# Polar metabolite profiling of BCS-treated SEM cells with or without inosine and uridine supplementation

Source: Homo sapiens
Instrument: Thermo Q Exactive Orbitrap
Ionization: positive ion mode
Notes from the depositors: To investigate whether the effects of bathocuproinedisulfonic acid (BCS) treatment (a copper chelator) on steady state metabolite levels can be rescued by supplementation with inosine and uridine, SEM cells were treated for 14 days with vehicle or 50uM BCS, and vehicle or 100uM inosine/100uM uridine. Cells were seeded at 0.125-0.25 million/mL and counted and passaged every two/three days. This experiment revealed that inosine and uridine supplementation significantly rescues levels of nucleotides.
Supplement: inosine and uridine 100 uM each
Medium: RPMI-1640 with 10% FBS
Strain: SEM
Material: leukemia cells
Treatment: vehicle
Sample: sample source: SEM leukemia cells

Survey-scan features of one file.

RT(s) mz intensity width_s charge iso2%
689 232.081 3.5e4 6 - -
690 417.970 5.5e4 19 - -
690 424.363 4.2e4 139 - -
690 448.233 4.0e4 11 - -
690 228.123 3.9e4 23 - -
690 322.017 3.8e4 21 - -
692 264.071 7.1e4 20 - -
692 566.925 4.5e4 21 - -
692 181.122 3.9e4 12 - -
692 375.053 3.8e4 14 - -
693 172.097 4.4e4 35 - -
693 271.095 4.1e4 11 - -
693 274.274 3.9e4 18 - -
693 115.075 3.8e4 19 - -
693 186.149 3.6e4 19 - -
693 161.107 3.4e4 10 - -
693 75.100 3.3e4 7 - -
694 606.085 1.1e5 12 - -
694 363.067 6.7e4 14 - -
694 170.081 4.5e4 46 - -
694 182.081 4.2e4 91 - -
694 220.133 3.4e4 24 - -
694 184.006 3.4e4 13 - -
694 368.264 3.2e4 7 - -
695 192.138 3.9e4 18 - -
696 439.939 3.2e4 7 - -
697 191.164 4.5e4 29 - -
697 198.113 4.3e4 12 - -
697 242.211 4.2e4 130 - -
697 133.101 3.7e4 7 - -
697 175.123 3.7e4 24 - -
697 180.102 3.7e4 26 - -
697 112.076 3.5e4 14 - -
699 551.954 4.1e4 19 - -
699 193.144 3.6e4 26 - -
699 256.263 3.6e4 21 - -
699 180.175 3.5e4 54 - -
699 222.149 3.3e4 16 - -
700 322.992 4.9e4 12 - -
700 396.199 4.3e4 8 - -
700 160.060 4.0e4 40 - -
700 161.165 3.9e4 43 - -
700 288.195 2.9e4 17 - -
701 247.088 5.4e4 81 - -
701 128.954 5.3e4 17 - -
701 247.045 4.0e4 10 - -
701 216.159 3.7e4 7 - -
701 312.126 3.6e4 17 - -
701 263.050 3.5e4 7 - -
702 276.071 4.4e4 26 - -
702 445.059 3.4e4 8 - -
703 249.024 3.9e5 15 - -
703 342.043 5.3e4 13 - -
703 340.348 4.5e4 66 - -
703 282.279 3.5e4 17 - -
703 531.971 3.2e4 12 - -
703 115.075 3.1e4 7 - -
703 139.112 3.0e4 6 - -
705 361.039 7.0e5 20 1 -
705 266.050 5.2e5 15 - -
705 322.295 5.3e4 84 - -
705 141.066 4.0e4 30 - -
705 341.003 3.9e4 24 - -
705 440.103 3.8e4 18 - -
706 378.066 3.4e5 20 1 -
706 320.061 1.5e5 18 - -
706 292.988 8.6e4 15 - -
706 184.065 5.6e4 27 - -
706 139.018 4.4e4 30 - -
706 225.196 4.1e4 34 - -
707 271.006 3.4e5 17 1 -
707 368.082 5.2e4 23 - -
707 488.124 4.8e4 14 - -
708 383.021 5.1e5 20 1 -
708 400.089 3.9e5 17 1 -
708 706.225 1.4e5 37 - -
708 382.078 1.2e5 19 - -
708 398.995 1.2e5 19 - -
708 427.026 5.4e4 14 - -
708 160.133 3.8e4 12 - -
708 548.504 3.5e4 13 - -
708 315.033 3.3e4 14 - -
709 286.980 1.7e5 17 - -
709 405.044 1.2e5 18 - -
709 527.941 1.1e5 31 - -
709 399.092 1.0e5 14 - -
709 112.051 6.3e4 42 - -
709 522.988 5.5e4 26 - -
709 409.059 5.3e4 15 - -
709 603.928 4.9e4 24 - -
709 271.095 3.4e4 50 - -
711 705.939 1.2e5 8 - -
711 507.962 8.2e4 27 - -
711 396.394 7.7e4 189 - -
711 383.217 5.1e4 36 - -
711 762.593 3.5e4 26 - -
711 380.336 3.4e4 8 - -
711 359.058 2.9e4 6 - -
712 185.129 5.1e4 37 - -
712 271.226 5.0e4 190 - -
712 93.021 5.0e4 137 - -
712 233.027 4.2e4 36 - -
712 824.095 3.8e4 9 - -
712 213.094 3.3e4 9 - -
713 505.960 5.9e5 26 - -
713 546.988 1.2e5 25 - -
713 254.084 4.4e4 51 - -
714 240.142 4.5e4 44 - -
714 158.118 4.5e4 156 - -
714 141.091 3.4e4 48 - -
714 165.018 3.0e4 7 - -
715 206.055 1.9e5 25 - -
715 345.050 1.3e5 20 - -
715 259.939 7.3e4 23 - -
715 218.988 7.2e4 13 - -
715 463.071 6.5e4 23 - -
715 823.929 6.1e4 24 - -
715 181.991 4.6e4 25 - -
715 269.029 4.1e4 7 - -
715 368.263 3.6e4 31 - -
715 468.389 3.5e4 11 - -
715 193.122 3.4e4 92 - -
715 291.252 3.1e4 11 - -
716 286.249 9.3e4 116 - -
716 423.017 7.4e4 15 - -
716 184.065 5.1e4 35 - -
718 407.043 5.7e5 15 1 -
718 176.139 3.0e5 21 - -
718 823.762 8.3e4 23 - -
718 343.027 7.7e4 23 - -
718 705.795 7.5e4 11 - -
718 665.465 4.1e4 76 - -
718 195.138 3.3e4 18 - -
719 243.965 5.8e5 21 1 -
719 424.101 2.5e5 14 1 -
719 304.023 1.3e5 21 - -
719 485.054 7.6e4 18 - -
719 448.232 4.3e4 31 - -
719 988.315 4.0e4 12 - -
719 133.101 3.7e4 68 - -
720 480.098 1.3e5 18 1 -
720 369.249 8.9e4 36 - -
720 483.973 6.5e4 18 - -
720 429.025 5.7e4 14 - -
720 429.289 5.1e4 30 - -
720 425.287 4.6e4 20 - -
720 118.091 3.6e4 9 - -
720 442.959 3.5e4 13 - -
720 220.916 3.3e4 13 - -
720 382.946 3.1e4 12 - -
721 464.941 1.3e5 20 - -
721 706.368 1.2e5 30 - -
721 320.001 3.7e4 14 - -
721 476.306 3.0e4 38 - -
721 522.252 2.8e4 15 - -
722 284.991 1.4e5 21 - -
722 302.243 1.2e5 208 - -
722 321.045 1.1e5 25 - -
722 823.428 5.0e4 31 - -
722 327.032 4.8e4 18 - -
724 367.050 6.8e4 23 - -
724 418.961 5.6e4 52 - -
724 363.914 4.7e4 24 - -
724 98.984 3.4e4 32 - -
725 189.160 2.1e5 26 - -
725 706.511 8.8e4 30 - -
725 250.051 5.8e4 37 - -
725 256.263 4.0e4 58 - -
725 498.109 3.9e4 38 - -
725 267.083 3.5e4 18 - -
725 216.159 3.5e4 17 - -
725 142.948 3.5e4 11 - -
725 264.047 3.4e4 14 - -
725 299.258 3.1e4 7 - -
725 254.108 2.9e4 30 - -
726 234.077 3.3e5 37 - -
726 823.595 7.8e4 20 - -
726 334.077 6.3e4 12 - -
726 435.076 4.9e4 44 - -
726 106.050 4.6e4 61 - -
726 186.149 3.7e4 24 - -
726 161.165 3.5e4 123 - -
726 181.122 3.4e4 29 - -
726 169.134 3.2e4 10 - -
726 228.123 3.1e4 26 - -
727 706.082 1.7e5 27 - -
727 380.337 4.1e4 40 - -
727 277.180 3.5e4 25 - -
727 341.003 3.2e4 17 - -
727 180.102 3.0e4 12 - -
727 112.076 2.9e4 9 - -
727 227.164 2.9e4 12 - -
728 503.064 7.5e4 23 - -
728 214.032 6.8e4 141 - -
728 385.061 4.4e4 11 - -
728 173.133 3.9e4 23 - -
728 263.054 3.4e4 14 - -
728 198.113 3.3e4 23 - -
730 617.947 1.7e5 36 - -
730 261.121 3.5e4 18 - -
731 451.050 5.2e4 28 - -
731 453.087 4.5e4 26 - -
732 183.965 5.1e4 91 - -
732 237.170 4.3e4 143 - -
732 99.055 3.6e4 110 - -
732 426.368 3.4e4 23 - -
732 161.107 2.9e4 23 - -
733 618.072 2.0e5 32 - -
733 446.094 1.6e5 19 - -
733 409.058 7.8e4 17 - -
733 475.069 6.4e4 38 - -
733 283.957 4.6e4 16 - -
733 445.098 4.5e4 17 - -
733 193.144 3.5e4 15 - -
733 239.128 3.0e4 14 - -
734 617.822 1.4e5 35 - -
734 618.198 1.4e5 33 - -
734 473.032 5.6e4 22 - -
734 443.304 5.2e4 47 - -
734 254.211 4.0e4 51 - -
736 377.011 4.2e4 13 - -
736 100.076 3.8e4 115 - -
736 174.113 3.8e4 99 - -
736 509.006 3.8e4 13 - -
736 184.133 3.4e4 24 - -
736 250.988 3.4e4 17 - -
736 308.279 3.1e4 23 - -
736 291.253 2.9e4 18 - -
737 339.055 1.6e5 13 - -
737 386.092 4.6e4 10 - -
737 353.324 4.1e4 52 - -
737 614.483 3.3e4 17 - -
737 537.192 3.3e4 8 - -
738 112.076 3.1e4 39 - -
739 109.101 3.2e4 8 - -
740 603.024 4.1e4 11 - -
740 101.060 3.7e4 258 - -
740 220.133 3.7e4 19 - -
740 225.196 3.2e4 6 - -
740 184.943 3.1e4 6 - -
742 115.087 2.3e5 22 - -
742 405.009 7.4e4 17 - -
742 598.068 6.5e4 13 - -
742 70.065 6.1e4 26 - -
742 988.355 6.0e4 7 - -
742 160.060 3.6e4 32 - -
743 363.055 9.1e4 16 - -
743 385.037 8.6e4 16 - -
743 752.513 3.4e4 18 - -
743 244.154 3.2e4 13 - -
743 96.044 3.0e4 28 - -
744 988.647 1.3e5 14 - -
744 933.835 3.9e4 13 - -
744 577.414 3.1e4 8 - -
744 121.028 2.9e4 14 - -
745 988.764 8.1e4 8 - -
745 351.055 5.9e4 28 - -
745 470.114 5.1e4 49 - -
745 432.280 4.6e4 62 - -
745 243.158 3.7e4 18 - -
745 380.082 3.4e4 11 - -
745 272.185 3.2e4 7 - -
746 988.587 6.6e4 8 - -
746 118.091 3.6e4 29 - -
746 175.123 3.5e4 36 - -
748 368.082 9.0e4 20 - -
748 534.130 3.7e4 20 - -
748 191.143 2.9e4 10 - -
749 435.219 4.0e4 23 - -
749 368.315 3.8e4 27 - -
749 142.948 3.4e4 20 - -
749 250.178 3.0e4 11 - -
749 533.388 2.9e4 12 - -
750 618.323 1.2e5 12 - -
750 373.037 6.6e4 24 - -
750 234.061 4.0e4 22 - -
750 274.274 3.4e4 92 - -
750 426.368 3.4e4 11 - -
750 206.067 3.2e4 29 - -
751 347.072 2.3e5 14 - -
751 988.706 1.1e5 24 - -
751 369.054 6.7e4 11 - -
751 312.126 3.0e4 17 - -
752 520.105 6.5e4 19 - -
752 618.448 6.2e4 22 - -
752 621.192 4.9e4 27 - -
752 153.066 3.1e4 12 - -
752 225.196 3.1e4 39 - -
754 617.697 1.1e5 6 - -
754 358.367 3.0e4 46 - -
755 988.527 1.3e5 5 - -
755 988.409 8.5e4 12 - -
755 152.057 6.0e4 199 - -
756 523.998 3.8e5 39 1 -
756 545.965 1.6e5 39 1 -
756 216.159 3.6e4 43 - -
756 189.135 3.3e4 10 - -
756 370.331 2.9e4 10 - -
757 476.306 3.1e4 11 - -
758 586.994 9.6e4 37 - -
758 563.977 5.5e4 34 - -
758 198.113 2.9e4 17 - -
760 988.824 6.4e4 29 - -
760 577.414 3.0e4 21 - -
760 988.354 3.0e4 6 - -
760 301.053 2.9e4 16 - -
761 371.022 5.5e5 18 1 -
761 386.996 8.5e4 17 - -
761 562.993 3.5e4 30 - -
761 160.133 3.1e4 39 - -
761 151.050 3.0e4 8 - -
762 185.092 2.1e5 6 - -
762 247.093 1.5e5 4 - -
762 393.004 1.3e5 18 - -
762 258.110 9.8e4 7 - -
762 356.082 6.7e4 17 - -
762 348.056 4.6e4 19 - -
762 155.082 4.3e4 31 - -
762 171.077 3.4e4 28 - -
763 331.029 1.8e5 18 - -
763 933.724 5.0e4 19 - -
763 567.947 4.4e4 34 - -
763 180.175 3.0e4 80 - -
764 161.129 5.0e5 28 1 -
764 144.102 2.2e5 28 - -
764 490.971 6.7e4 23 - -
766 172.982 6.2e4 28 - -
766 933.666 4.3e4 10 - -
766 137.071 3.8e4 60 - -
766 368.071 3.2e4 11 - -
766 313.018 2.9e4 10 - -
767 426.369 2.9e4 22 - -
768 175.144 3.1e4 22 - -
768 444.031 3.0e4 7 - -
769 184.133 3.2e4 36 - -
770 367.093 5.0e4 195 - -
772 118.079 3.9e5 127 - -
772 418.961 3.7e4 33 - -
772 250.988 3.2e4 24 - -
772 206.067 2.9e4 16 - -
773 141.091 3.8e4 68 - -
773 282.279 3.0e4 18 - -
774 338.071 4.7e4 17 - -
774 75.100 3.5e4 34 - -
774 353.324 3.1e4 28 - -
775 988.469 7.0e4 34 - -
775 256.964 3.7e4 13 - -
775 197.017 3.3e4 17 - -
777 343.027 4.9e4 16 - -
777 367.005 3.3e4 34 - -
777 216.632 3.1e4 16 - -
777 254.084 2.9e4 13 - -
778 110.071 1.6e5 123 - -
778 234.982 9.8e4 17 - -
779 119.086 1.9e5 101 - -
779 165.051 3.8e4 18 - -
779 232.093 3.5e4 7 - -
780 709.647 5.7e4 10 - -
780 267.084 3.4e4 17 - -
780 153.066 2.9e4 10 - -
781 227.175 3.7e4 79 - -
781 239.128 3.6e4 8 - -
781 147.169 3.4e4 12 - -
781 377.011 3.1e4 8 - -
781 163.050 2.9e4 18 - -
783 339.055 1.2e5 17 - -
783 172.170 3.1e4 18 - -
783 380.337 3.0e4 12 - -
784 247.088 3.6e4 52 - -
784 181.159 3.1e4 23 - -
784 234.149 3.1e4 33 - -
784 180.102 2.9e4 24 - -
785 164.091 6.0e4 124 - -
785 305.268 3.9e4 82 - -
785 479.982 3.4e4 7 - -
786 347.072 4.8e5 16 1 -
786 380.129 1.6e5 13 - -
786 367.134 1.3e5 13 - -
786 258.060 1.1e5 14 - -
786 419.081 7.4e4 70 - -
786 382.014 5.4e4 13 - -
786 272.185 4.3e4 33 - -
786 485.990 4.3e4 13 - -
786 193.144 3.9e4 103 - -
786 173.133 3.0e4 27 - -
786 201.123 3.0e4 8 - -
786 391.960 3.0e4 40 - -
786 244.154 2.9e4 24 - -
786 308.279 2.9e4 37 - -
786 186.113 2.9e4 23 - -
787 304.066 7.0e5 13 1 -
787 665.128 7.0e5 11 1 7
787 246.181 2.7e5 22 - -
787 276.071 1.9e5 14 - -
787 555.146 1.9e5 12 1 -
787 194.045 1.2e5 16 - -
787 212.055 1.1e5 13 - -
787 369.053 1.0e5 16 - -
787 441.134 5.6e4 11 - -
787 407.054 4.7e4 12 - -
